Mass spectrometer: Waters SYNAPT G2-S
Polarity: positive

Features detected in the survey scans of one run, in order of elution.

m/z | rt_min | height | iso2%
377.194 | 6.20 | 1.2e3 | -
157.101 | 6.20 | 1.2e3 | -
165.070 | 6.20 | 8.7e2 | -
152.063 | 6.20 | 7.8e2 | -
181.101 | 6.20 | 6.1e2 | -
149.133 | 6.26 | 1.6e3 | -
118.066 | 6.26 | 1.4e3 | -
479.186 | 6.26 | 1.3e3 | -
169.102 | 6.26 | 9.7e2 | -
281.172 | 6.34 | 1.8e3 | -
177.128 | 6.34 | 1.8e3 | -
399.199 | 6.34 | 1.4e3 | -
171.117 | 6.34 | 1.4e3 | -
128.063 | 6.34 | 1.3e3 | -
433.145 | 6.34 | 1.3e3 | -
471.221 | 6.34 | 7.4e2 | -
233.078 | 6.34 | 6.8e2 | -
232.998 | 6.40 | 1.6e3 | -
259.132 | 6.40 | 1.5e3 | -
167.107 | 6.40 | 1.4e3 | -
295.152 | 6.40 | 1.4e3 | -
129.070 | 6.40 | 1.4e3 | -
323.184 | 6.40 | 1.3e3 | -
451.158 | 6.40 | 1.2e3 | -
203.143 | 6.40 | 1.1e3 | -
189.128 | 6.40 | 1.1e3 | -
414.269 | 6.40 | 9.4e2 | -
232.995 | 6.48 | 1.3e3 | -
130.051 | 6.48 | 1.2e3 | -
279.156 | 6.48 | 1.2e3 | -
503.221 | 6.48 | 8.7e2 | -
393.223 | 6.48 | 7.7e2 | -
381.190 | 6.54 | 1.7e3 | -
135.081 | 6.54 | 1.5e3 | -
273.184 | 6.54 | 1.5e3 | -
481.204 | 6.54 | 1.4e3 | -
397.184 | 6.54 | 1.3e3 | -
595.346 | 6.54 | 1.1e3 | -
363.178 | 6.54 | 1.1e3 | -
205.122 | 6.54 | 9.1e2 | -
163.112 | 6.54 | 8.5e2 | -
177.165 | 6.54 | 8.3e2 | -
291.157 | 6.54 | 7.2e2 | -
275.201 | 6.54 | 6.8e2 | -
398.064 | 6.62 | 1.8e3 | -
277.216 | 6.62 | 1.6e3 | -
247.169 | 6.62 | 1.3e3 | -
185.133 | 6.62 | 1.1e3 | -
319.153 | 6.62 | 1.1e3 | -
427.192 | 6.62 | 1.1e3 | -
344.243 | 6.62 | 8.4e2 | -
173.096 | 6.62 | 8.1e2 | -
337.164 | 6.62 | 7.8e2 | -
263.163 | 6.68 | 1.4e3 | -
425.177 | 6.68 | 1.4e3 | -
109.102 | 6.68 | 1.1e3 | -
249.147 | 6.68 | 1.1e3 | -
353.194 | 6.68 | 9.4e2 | -
339.178 | 6.68 | 8.2e2 | -
221.154 | 6.74 | 1.2e3 | -
217.159 | 6.82 | 1.5e3 | -
347.183 | 6.82 | 8.1e2 | -
197.133 | 6.82 | 5.6e2 | -
142.967 | 6.82 | 4.1e2 | -
235.169 | 6.88 | 1.6e3 | -
141.070 | 6.88 | 1.4e3 | -
321.168 | 6.88 | 1.2e3 | -
301.180 | 6.88 | 1.2e3 | -
319.190 | 6.88 | 9.7e2 | -
380.244 | 6.88 | 6.8e2 | -
217.122 | 6.96 | 1.8e3 | -
386.290 | 6.96 | 1.5e3 | -
265.179 | 6.96 | 1.4e3 | -
207.175 | 6.96 | 1.3e3 | -
175.148 | 6.96 | 1.2e3 | -
309.168 | 6.96 | 1.0e3 | -
377.230 | 6.96 | 1.0e3 | -
365.194 | 6.96 | 9.8e2 | -
144.992 | 6.96 | 7.9e2 | -
467.225 | 6.96 | 7.7e2 | -
243.210 | 6.96 | 7.6e2 | -
521.272 | 6.96 | 7.5e2 | -
539.277 | 6.96 | 6.2e2 | -
303.194 | 7.02 | 8.7e2 | -
151.922 | 7.02 | 8.5e2 | -
469.237 | 7.02 | 5.3e2 | -
173.133 | 7.10 | 1.6e3 | -
233.153 | 7.10 | 1.4e3 | -
507.218 | 7.10 | 9.9e2 | -
455.225 | 7.10 | 9.8e2 | -
563.282 | 7.10 | 6.6e2 | -
291.194 | 7.10 | 4.1e2 | -
287.097 | 7.16 | 4.5e2 | -
297.186 | 7.16 | 3.5e2 | -
163.148 | 7.21 | 1.7e3 | -
483.254 | 7.21 | 1.0e3 | -
631.344 | 7.21 | 8.6e2 | -
259.094 | 7.21 | 6.9e2 | -
309.204 | 7.21 | 3.1e2 | -
156.890 | 7.21 | 2.7e2 | -
201.163 | 7.29 | 1.7e3 | -
227.180 | 7.29 | 9.6e2 | -
168.081 | 7.29 | 8.5e2 | -
153.068 | 7.29 | 6.4e2 | -
352.252 | 7.29 | 4.0e2 | -
156.043 | 7.35 | 6.0e2 | -
184.886 | 7.43 | 9.5e2 | -
371.162 | 7.43 | 5.7e2 | -
137.965 | 7.43 | 5.5e2 | -
345.203 | 7.43 | 5.4e2 | -
182.961 | 7.49 | 6.3e2 | -
221.153 | 7.49 | 6.0e2 | -
100.510 | 7.49 | 6.0e2 | -
101.965 | 7.49 | 5.8e2 | -
109.970 | 7.49 | 3.0e2 | -
353.193 | 7.57 | 4.1e2 | -
301.077 | 7.63 | 6.9e2 | -
464.285 | 7.63 | 4.8e2 | -
272.295 | 7.68 | 9.9e2 | -
102.955 | 7.68 | 6.1e2 | -
414.271 | 7.68 | 5.0e2 | -
119.958 | 7.68 | 3.5e2 | -
343.189 | 7.68 | 2.4e2 | -
108.962 | 7.68 | 2.4e2 | -
357.200 | 7.76 | 1.6e2 | -
293.172 | 7.82 | 3.8e2 | -
287.101 | 7.82 | 3.1e2 | -
233.075 | 7.82 | 2.7e2 | -
120.081 | 7.82 | 2.6e2 | -
421.218 | 7.90 | 6.7e2 | -
140.996 | 7.90 | 5.5e2 | -
443.203 | 7.90 | 2.5e2 | -
239.091 | 7.95 | 4.3e2 | -
178.123 | 7.95 | 2.4e2 | -
118.974 | 7.95 | 2.2e2 | -
141.068 | 7.95 | 2.0e2 | -
117.960 | 8.03 | 1.4e3 | -
143.982 | 8.03 | 5.3e2 | -
259.163 | 8.03 | 3.2e2 | -
345.204 | 8.09 | 6.1e2 | -
142.989 | 8.09 | 4.7e2 | -
200.865 | 8.09 | 3.2e2 | -
133.975 | 8.15 | 4.9e2 | -
185.115 | 8.15 | 4.4e2 | -
268.300 | 8.15 | 3.0e2 | -
140.962 | 8.15 | 2.7e2 | -
327.195 | 8.15 | 2.6e2 | -
128.957 | 8.15 | 2.4e2 | -
217.885 | 8.15 | 2.3e2 | -
299.183 | 8.23 | 7.4e2 | -
175.133 | 8.23 | 6.2e2 | -
112.967 | 8.23 | 4.5e2 | -
236.167 | 8.23 | 3.9e2 | -
295.225 | 8.23 | 3.7e2 | -
309.204 | 8.23 | 3.4e2 | -
221.162 | 8.23 | 3.3e2 | -
256.299 | 8.23 | 2.1e2 | -
161.132 | 8.23 | 2.0e2 | -
218.106 | 8.23 | 1.8e2 | -
145.981 | 8.23 | 1.7e2 | -
249.182 | 8.28 | 9.0e2 | -
367.246 | 8.28 | 7.4e2 | -
102.955 | 8.28 | 7.4e2 | -
153.066 | 8.28 | 2.0e2 | -
385.178 | 8.36 | 1.3e3 | -
235.207 | 8.36 | 4.8e2 | -
245.880 | 8.36 | 4.2e2 | -
281.174 | 8.36 | 3.2e2 | -
104.955 | 8.36 | 3.1e2 | -
533.218 | 8.36 | 2.3e2 | -
138.102 | 8.36 | 2.2e2 | -
287.158 | 8.36 | 1.9e2 | -
200.201 | 8.42 | 1.8e3 | -
237.149 | 8.42 | 1.3e3 | -
315.194 | 8.42 | 1.2e3 | -
436.344 | 8.42 | 9.1e2 | -
100.014 | 8.42 | 4.6e2 | -
229.070 | 8.42 | 2.7e2 | -
125.962 | 8.42 | 2.3e2 | -
305.209 | 8.42 | 2.0e2 | -
118.976 | 8.42 | 1.8e2 | -
185.890 | 8.42 | 1.8e2 | -
307.225 | 8.42 | 1.6e2 | -
133.064 | 8.50 | 1.5e3 | -
143.960 | 8.50 | 8.8e2 | -
329.208 | 8.50 | 5.5e2 | -
401.148 | 8.50 | 4.1e2 | -
365.231 | 8.50 | 3.2e2 | -
101.958 | 8.50 | 3.2e2 | -
107.061 | 8.50 | 2.7e2 | -
353.174 | 8.50 | 2.4e2 | -
311.127 | 8.50 | 2.1e2 | -
110.072 | 8.50 | 2.1e2 | -
341.266 | 8.50 | 1.4e2 | -
365.226 | 8.55 | 4.1e2 | -
138.972 | 8.55 | 3.0e2 | -
116.962 | 8.55 | 2.0e2 | -
150.103 | 8.55 | 1.7e2 | -
293.208 | 8.61 | 7.6e2 | -
263.197 | 8.61 | 5.8e2 | -
